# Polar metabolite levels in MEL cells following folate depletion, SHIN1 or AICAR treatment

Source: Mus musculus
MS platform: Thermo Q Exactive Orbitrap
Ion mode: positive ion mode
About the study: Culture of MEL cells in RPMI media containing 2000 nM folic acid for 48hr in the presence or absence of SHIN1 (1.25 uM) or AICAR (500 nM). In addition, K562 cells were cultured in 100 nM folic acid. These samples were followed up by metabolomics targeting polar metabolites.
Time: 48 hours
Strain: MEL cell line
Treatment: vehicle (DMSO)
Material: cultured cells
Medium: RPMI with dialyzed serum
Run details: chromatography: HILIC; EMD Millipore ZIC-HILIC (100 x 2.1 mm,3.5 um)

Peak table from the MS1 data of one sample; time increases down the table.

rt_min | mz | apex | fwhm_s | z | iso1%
10.18 | 468.017 | 3.1e5 | 13 | 1 | 27
10.18 | 166.014 | 2.9e5 | 18 | - | -
10.18 | 574.146 | 2.8e5 | 11 | - | -
10.18 | 417.048 | 2.7e5 | 8 | - | -
10.18 | 110.035 | 2.5e5 | 9 | - | -
10.18 | 82.014 | 2.4e5 | 57 | - | -
10.18 | 190.119 | 2.3e5 | 16 | - | -
10.22 | 259.093 | 1.8e6 | 10 | 1 | 10
10.22 | 184.066 | 1.4e6 | 11 | - | -
10.22 | 167.068 | 6.4e5 | 23 | - | -
10.22 | 205.082 | 5.6e5 | 35 | - | -
10.22 | 215.016 | 4.5e5 | 14 | - | -
10.22 | 315.059 | 3.5e5 | 10 | - | -
10.22 | 192.033 | 3.4e5 | 14 | - | -
10.22 | 269.048 | 3.3e5 | 21 | - | -
10.22 | 232.093 | 3.3e5 | 16 | - | -
10.22 | 210.061 | 2.6e5 | 9 | - | -
10.22 | 273.120 | 2.6e5 | 10 | - | -
10.22 | 188.176 | 2.3e5 | 35 | - | -
10.26 | 773.153 | 1.4e6 | 11 | - | -
10.26 | 625.116 | 1.4e6 | 14 | 1 | 20
10.26 | 422.036 | 1.3e6 | 13 | 1 | 11
10.26 | 405.010 | 1.2e6 | 13 | 1 | 14
10.26 | 166.064 | 9.6e5 | 9 | - | -
10.26 | 302.087 | 5.2e5 | 21 | 1 | 17
10.26 | 154.098 | 3.8e5 | 34 | - | -
10.26 | 348.070 | 3.7e5 | 13 | - | -
10.26 | 258.663 | 2.6e5 | 23 | - | -
10.26 | 299.051 | 2.6e5 | 17 | - | -
10.26 | 396.107 | 2.5e5 | 10 | 1 | 29
10.30 | 615.155 | 2.2e6 | 14 | 1 | 27
10.30 | 630.072 | 1.8e6 | 16 | 1 | 21
10.30 | 144.066 | 1.0e6 | 14 | - | -
10.30 | 168.066 | 6.6e5 | 14 | - | -
10.30 | 217.082 | 5.0e5 | 16 | - | -
10.30 | 112.051 | 4.5e5 | 18 | - | -
10.30 | 652.053 | 3.4e5 | 18 | - | -
10.30 | 164.128 | 3.3e5 | 32 | - | -
10.30 | 356.130 | 3.2e5 | 18 | - | -
10.30 | 224.077 | 2.4e5 | 14 | - | -
10.32 | 274.092 | 5.9e5 | 11 | 1 | 14
10.34 | 324.059 | 2.1e6 | 11 | 1 | 10
10.34 | 292.103 | 4.1e5 | 13 | - | -
10.34 | 205.046 | 3.2e5 | 14 | - | -
10.34 | 262.567 | 3.1e5 | 13 | - | -
10.34 | 126.055 | 2.9e5 | 18 | - | -
10.36 | 282.035 | 3.1e5 | 10 | - | -
10.38 | 231.061 | 4.7e5 | 14 | - | -
10.38 | 215.067 | 4.2e5 | 14 | - | -
10.38 | 233.066 | 4.0e5 | 12 | - | -
10.39 | 276.119 | 7.2e5 | 14 | 1 | 12
10.41 | 201.051 | 4.5e5 | 21 | - | -
10.45 | 191.067 | 1.8e6 | 16 | - | -
10.45 | 155.045 | 6.6e5 | 16 | - | -
10.45 | 241.031 | 6.4e5 | 12 | - | -
10.45 | 207.098 | 4.1e5 | 23 | - | -
10.45 | 216.051 | 4.0e5 | 18 | - | -
10.45 | 307.161 | 4.0e5 | 13 | 1 | 5
10.45 | 330.073 | 3.0e5 | 18 | - | -
10.45 | 192.087 | 2.5e5 | 21 | - | -
10.47 | 271.027 | 3.0e5 | 10 | - | -
10.49 | 146.165 | 2.0e6 | 21 | 1 | 8
10.49 | 213.048 | 8.6e5 | 12 | - | -
10.49 | 221.113 | 2.7e5 | 32 | - | -
10.53 | 349.055 | 1.3e6 | 12 | 1 | 11
10.53 | 234.077 | 9.5e5 | 25 | 1 | 9
10.53 | 257.234 | 5.1e5 | 38 | - | -
10.53 | 187.072 | 4.8e5 | 14 | - | -
10.53 | 137.046 | 4.5e5 | 14 | - | -
10.53 | 235.093 | 4.5e5 | 32 | - | -
10.53 | 157.170 | 4.2e5 | 53 | - | -
10.53 | 292.114 | 3.7e5 | 23 | - | -
10.53 | 411.067 | 3.6e5 | 10 | 1 | 23
10.53 | 232.141 | 3.2e5 | 14 | - | -
10.53 | 868.139 | 3.0e5 | 14 | 1 | 40
10.53 | 227.067 | 2.7e5 | 18 | - | -
10.53 | 475.215 | 2.5e5 | 9 | 1 | 21
10.53 | 129.139 | 2.5e5 | 18 | - | -
10.53 | 492.009 | 2.5e5 | 14 | - | -
10.53 | 233.161 | 2.4e5 | 14 | - | -
10.57 | 193.082 | 3.0e5 | 18 | - | -
10.57 | 176.103 | 2.8e5 | 55 | - | -
10.57 | 184.066 | 2.6e5 | 21 | - | -
10.65 | 260.197 | 9.6e5 | 15 | 1 | 14
10.65 | 262.103 | 7.9e5 | 28 | 1 | 14
10.65 | 221.077 | 7.7e5 | 14 | - | -
10.65 | 321.093 | 4.1e5 | 57 | - | -
10.65 | 259.113 | 3.3e5 | 5 | - | -
10.65 | 204.051 | 3.3e5 | 23 | - | -
10.65 | 298.080 | 2.7e5 | 15 | - | -
10.65 | 461.200 | 2.5e5 | 10 | 1 | 10
10.66 | 296.098 | 1.7e6 | 9 | 1 | 11
10.68 | 150.998 | 5.2e5 | 21 | - | -
10.68 | 222.983 | 4.2e5 | 21 | - | -
10.68 | 220.082 | 2.4e5 | 48 | - | -
10.70 | 365.120 | 2.9e5 | 26 | 1 | 7
10.72 | 338.077 | 1.8e6 | 9 | 1 | 9
10.72 | 128.034 | 6.8e5 | 14 | - | -
10.72 | 243.027 | 6.6e5 | 21 | - | -
10.72 | 248.088 | 5.3e5 | 11 | - | -
